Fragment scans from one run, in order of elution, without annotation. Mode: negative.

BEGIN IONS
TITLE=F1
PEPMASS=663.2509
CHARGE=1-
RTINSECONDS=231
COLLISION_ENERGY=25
115.9200 7
168.0536 7
174.9551 17
465.3065 16
595.2615 100
END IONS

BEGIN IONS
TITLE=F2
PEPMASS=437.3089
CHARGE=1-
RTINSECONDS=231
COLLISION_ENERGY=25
152.9953 12
164.9265 9
301.2335 12
437.3103 100
END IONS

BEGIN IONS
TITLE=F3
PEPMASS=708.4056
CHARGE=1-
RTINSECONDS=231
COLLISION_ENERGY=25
99.9247 51
110.9433 35
115.9199 63
116.9279 39
144.8989 33
215.0958 28
301.2357 48
379.1578 100
403.1611 58
405.1731 71
649.3651 29
665.7967 33
END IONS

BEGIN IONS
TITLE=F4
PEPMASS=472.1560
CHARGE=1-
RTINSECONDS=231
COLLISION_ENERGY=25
99.9247 78
115.9196 89
228.8264 100
301.2348 76
END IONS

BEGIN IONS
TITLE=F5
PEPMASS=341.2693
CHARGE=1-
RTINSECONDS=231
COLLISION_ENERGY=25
75.0074 100
115.9194 25
158.9745 25
283.2651 42
284.0095 22
297.2411 48
301.2183 62
END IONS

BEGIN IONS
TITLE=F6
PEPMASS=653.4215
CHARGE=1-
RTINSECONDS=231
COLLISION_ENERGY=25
115.9196 100
158.9742 54
207.1080 34
352.2954 39
443.3371 33
466.3040 70
585.2355 49
622.9407 33
END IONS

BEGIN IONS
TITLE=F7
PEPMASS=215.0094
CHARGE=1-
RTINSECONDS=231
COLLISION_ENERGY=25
214.9608 1
215.0092 100
215.0480 1
215.0587 1
215.1272 1
END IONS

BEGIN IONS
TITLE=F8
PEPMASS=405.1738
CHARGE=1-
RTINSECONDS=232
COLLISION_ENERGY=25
99.9247 36
100.9251 3
100.9321 2
115.9197 18
116.9276 28
227.8246 3
285.0431 2
294.0559 3
301.2234 3
361.1851 4
387.1636 5
401.1429 7
405.1736 100
END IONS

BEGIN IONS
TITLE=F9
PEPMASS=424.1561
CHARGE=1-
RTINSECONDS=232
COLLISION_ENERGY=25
81.0409 6
99.9248 76
100.9327 8
102.9228 5
115.9195 82
116.9275 15
118.8987 13
144.9040 6
144.9224 34
156.8205 6
229.0331 11
337.2418 5
379.1579 100
393.1363 8
END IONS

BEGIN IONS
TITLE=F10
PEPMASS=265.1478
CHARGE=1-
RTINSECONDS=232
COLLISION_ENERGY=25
96.9588 6
265.1476 100
END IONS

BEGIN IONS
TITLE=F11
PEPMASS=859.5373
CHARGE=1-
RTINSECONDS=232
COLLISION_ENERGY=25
107.9177 6
110.9382 8
142.9932 6
205.1586 15
221.1178 19
277.1811 27
301.2240 14
551.3380 31
607.3995 13
641.3683 25
781.8320 7
859.5371 100
END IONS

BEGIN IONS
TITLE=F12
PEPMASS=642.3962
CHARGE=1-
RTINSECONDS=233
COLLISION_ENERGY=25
99.9248 17
109.1066 13
148.0557 12
191.9791 12
213.1481 11
222.0488 11
279.2320 14
301.2089 37
356.0416 11
362.1539 75
491.1457 13
642.3934 100
END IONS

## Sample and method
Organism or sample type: Mus musculus
MS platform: Thermo Q Exactive Plus Orbitrap
Preparation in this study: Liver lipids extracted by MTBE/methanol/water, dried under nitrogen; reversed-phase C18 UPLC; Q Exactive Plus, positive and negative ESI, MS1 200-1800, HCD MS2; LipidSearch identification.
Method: negative mode, reversed phase C18
Material: liver
Treatment: 24 h fasting, no NAC
Genotype: wild type
This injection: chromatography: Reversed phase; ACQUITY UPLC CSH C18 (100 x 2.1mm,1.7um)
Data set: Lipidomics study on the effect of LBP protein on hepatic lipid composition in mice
